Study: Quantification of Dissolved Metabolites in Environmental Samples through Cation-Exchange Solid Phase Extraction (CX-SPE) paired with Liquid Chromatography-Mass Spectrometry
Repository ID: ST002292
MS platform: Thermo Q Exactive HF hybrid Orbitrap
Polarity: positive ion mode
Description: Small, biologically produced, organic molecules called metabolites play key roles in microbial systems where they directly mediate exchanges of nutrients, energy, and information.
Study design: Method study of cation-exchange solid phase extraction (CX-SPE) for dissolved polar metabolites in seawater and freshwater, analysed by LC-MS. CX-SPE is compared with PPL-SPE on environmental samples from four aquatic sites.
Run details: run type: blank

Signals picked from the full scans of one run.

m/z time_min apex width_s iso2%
253.177 1.87 6.7e4 5 -
152.128 1.87 6.2e4 6 -
371.228 1.87 4.1e4 16 -
88.051 1.87 3.1e4 16 -
159.113 1.89 1.1e5 7 -
182.139 1.89 9.9e4 6 -
234.112 1.89 6.4e4 20 -
144.081 1.89 5.5e4 12 -
288.217 1.89 5.1e4 4 -
252.144 1.89 4.9e4 7 -
288.228 1.89 4.8e4 6 -
224.165 1.89 4.6e4 23 -
103.076 1.89 4.3e4 7 -
156.077 1.89 3.7e4 5 -
156.081 1.89 3.6e4 7 -
148.112 1.89 3.4e4 81 -
258.113 1.89 2.7e4 11 -
200.164 1.90 8.5e4 35 -
168.138 1.90 7.4e4 18 -
128.107 1.90 7.3e4 19 -
134.090 1.90 6.2e4 12 -
346.270 1.90 5.2e4 7 -
216.102 1.90 5.1e4 16 -
135.097 1.90 3.7e4 10 -
229.032 1.90 3.0e4 7 -
398.125 1.90 2.8e4 13 -
180.138 1.92 9.0e4 15 -
206.118 1.92 6.9e4 22 -
420.121 1.94 7.6e4 8 -
125.036 1.94 7.6e4 5 -
157.134 1.94 6.5e4 9 -
121.029 1.94 5.7e4 10 -
202.123 1.94 4.8e4 22 -
91.095 1.94 3.8e4 91 -
134.097 1.94 3.2e4 12 -
133.084 1.94 2.9e4 5 -
210.149 1.95 1.0e5 11 -
348.134 1.95 7.5e4 6 -
125.060 1.95 5.7e4 10 -
256.166 1.95 5.5e4 10 -
121.065 1.95 4.5e4 7 -
95.050 1.95 3.9e4 28 -
270.170 1.95 3.9e4 15 -
297.049 1.95 3.3e4 20 -
246.113 1.95 2.8e4 14 -
140.071 1.95 2.7e4 7 -
137.096 1.95 2.5e4 9 -
154.050 1.97 7.2e4 7 -
107.086 1.97 6.0e4 35 -
224.186 1.97 3.3e4 6 -
179.128 1.98 1.0e5 9 -
222.113 1.98 8.2e4 19 -
336.181 1.98 8.0e4 55 -
125.096 1.98 5.7e4 13 -
130.065 1.98 4.1e4 10 -
306.170 1.98 3.8e4 41 -
299.161 1.98 3.7e4 13 -
278.139 1.98 2.9e4 12 -
722.510 1.98 2.8e4 23 -
193.002 1.98 2.6e4 15 -
186.149 2.00 1.0e5 15 -
235.075 2.00 9.6e4 4 -
304.133 2.00 8.0e4 4 -
435.089 2.00 7.9e4 4 -
341.104 2.00 7.6e4 140 -
445.000 2.00 7.1e4 4 -
466.982 2.00 7.0e4 6 -
143.107 2.00 6.8e4 7 -
284.197 2.00 6.2e4 11 -
440.045 2.00 6.2e4 4 -
131.118 2.00 5.5e4 15 -
324.077 2.00 4.8e4 38 -
446.260 2.00 4.8e4 7 -
260.128 2.00 4.4e4 41 -
316.176 2.00 4.1e4 11 -
394.234 2.00 4.1e4 10 -
358.234 2.00 4.0e4 6 -
121.086 2.00 3.8e4 4 -
177.102 2.00 3.3e4 17 -
298.176 2.00 3.2e4 17 -
151.091 2.00 3.0e4 6 -
196.154 2.00 2.9e4 4 -
229.199 2.00 2.5e4 7 -
185.118 2.01 6.1e4 10 -
266.161 2.01 5.3e4 7 -
260.960 2.01 4.5e4 6 -
208.118 2.01 4.1e4 6 -
226.090 2.01 3.8e4 5 -
252.123 2.01 3.6e4 7 -
85.065 2.01 3.5e4 10 -
394.189 2.01 2.9e4 8 -
398.265 2.01 2.4e4 7 -
61.048 2.01 2.1e4 14 -
248.186 2.03 8.0e4 8 -
284.207 2.03 6.9e4 7 -
298.155 2.03 6.7e4 6 -
252.090 2.03 6.5e4 6 -
296.170 2.03 3.0e4 7 -
115.123 2.03 3.0e4 15 -
412.390 2.03 2.8e4 28 -
